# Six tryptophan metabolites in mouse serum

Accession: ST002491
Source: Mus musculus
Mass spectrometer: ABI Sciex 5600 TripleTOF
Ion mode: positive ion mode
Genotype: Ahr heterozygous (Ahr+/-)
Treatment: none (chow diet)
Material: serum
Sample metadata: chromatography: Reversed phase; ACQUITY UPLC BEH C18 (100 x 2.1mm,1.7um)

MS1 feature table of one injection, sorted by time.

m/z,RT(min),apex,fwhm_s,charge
774.5630,17.74,1.5e3,70,-
703.5685,17.79,2.4e3,67,-
804.5528,17.83,1.4e4,73,1
679.4168,17.83,1.9e3,10,1
705.4774,17.83,1.2e3,16,-
870.5981,17.83,1.1e3,36,1
552.4015,17.87,1.7e3,26,1
822.6349,17.87,1.2e3,62,1
790.5233,17.92,1.2e4,10,1
824.6145,17.92,4.1e3,88,-
812.5049,17.92,2.5e3,13,1
806.5609,17.96,3.6e3,65,-
848.5630,17.96,1.2e3,67,1
659.2849,18.04,3.8e3,13,-
637.3042,18.04,3.1e3,10,-
788.6159,18.09,1.8e5,62,-
756.5532,18.09,6.5e4,52,1
282.2514,18.09,4.0e4,8,1
606.4480,18.09,5.5e3,16,1
660.3062,18.09,4.3e3,54,1
825.6190,18.09,2.1e3,80,1
862.6288,18.09,1.4e3,62,1
369.3519,18.13,8.9e4,26,1
813.6818,18.13,7.9e4,49,1
281.2477,18.13,6.5e4,10,-
263.2371,18.13,3.0e4,13,1
812.6145,18.13,2.1e4,104,1
790.6206,18.13,1.5e4,78,1
337.1674,18.13,1.5e4,13,1
778.5348,18.13,1.3e4,16,1
810.5975,18.13,1.3e4,13,1
787.6661,18.13,8.5e3,44,-
245.2265,18.13,4.7e3,13,1
772.6184,18.13,4.6e3,119,1
799.6667,18.13,4.3e3,52,1
835.6647,18.13,3.7e3,16,1
754.5721,18.13,3.0e3,75,-
786.6008,18.13,2.8e3,75,1
834.5968,18.13,2.7e3,18,1
614.3983,18.13,2.4e3,13,-
876.5458,18.13,2.0e3,16,1
771.6083,18.13,2.0e3,168,-
543.4767,18.13,1.7e3,10,-
784.5803,18.13,1.7e3,13,1
325.2117,18.13,1.5e3,13,-
225.1846,18.13,1.4e3,13,-
211.1691,18.13,1.4e3,10,-
197.1537,18.13,1.3e3,10,-
717.5643,18.13,1.2e3,28,-
827.5394,18.13,1.2e3,10,1
762.5989,18.17,1.1e4,67,1
838.6295,18.17,8.2e3,83,1
790.5579,18.17,5.9e3,16,1
800.6141,18.17,5.8e3,91,1
836.6134,18.17,5.3e3,75,1
755.5768,18.17,2.6e3,57,-
803.6051,18.17,2.1e3,60,-
796.6153,18.17,1.8e3,16,1
822.5573,18.17,1.7e3,47,1
615.4001,18.17,1.6e3,10,-
782.5636,18.17,1.6e3,65,-
808.5802,18.17,1.4e3,54,1
864.6434,18.17,1.4e3,21,1
816.5702,18.17,1.2e3,31,-
935.5887,18.17,1.2e3,13,-
805.6163,18.17,1.1e3,41,-
331.2635,18.22,1.6e4,13,1
854.5675,18.22,1.2e4,57,1
815.6345,18.22,5.3e3,54,1
313.2745,18.22,2.2e3,10,-
705.5536,18.22,1.8e3,28,1
772.5509,18.22,1.6e3,44,1
796.7590,18.22,1.4e3,18,1
445.3671,18.22,1.3e3,54,-
760.5799,18.22,1.3e3,60,-
827.6316,18.22,1.3e3,75,1
387.1819,18.22,1.3e3,13,-
864.5875,18.26,1.6e3,62,1
789.6190,18.30,9.5e4,47,-
357.2997,18.30,2.3e3,10,-
846.5491,18.35,1.2e3,47,-
457.3498,18.39,1.8e3,31,1
816.5378,18.43,7.1e3,13,1
678.4692,18.43,2.8e3,16,1
826.6166,18.52,1.2e3,34,-
552.4018,18.56,2.1e4,13,1
792.5536,18.61,4.3e3,65,-
730.5377,18.65,8.2e3,60,1
780.5514,18.65,6.9e3,78,1
729.5889,18.65,2.9e3,70,-
793.5560,18.82,1.6e3,62,1
357.3002,18.91,2.3e4,10,1
339.2894,18.91,6.3e3,13,1
379.2821,18.91,3.9e3,13,1
265.2524,18.91,2.0e3,13,1
578.4164,18.99,2.9e3,13,1
429.3722,19.04,2.5e3,52,1
704.4838,19.04,1.2e3,18,1
603.2919,19.17,1.6e3,34,1
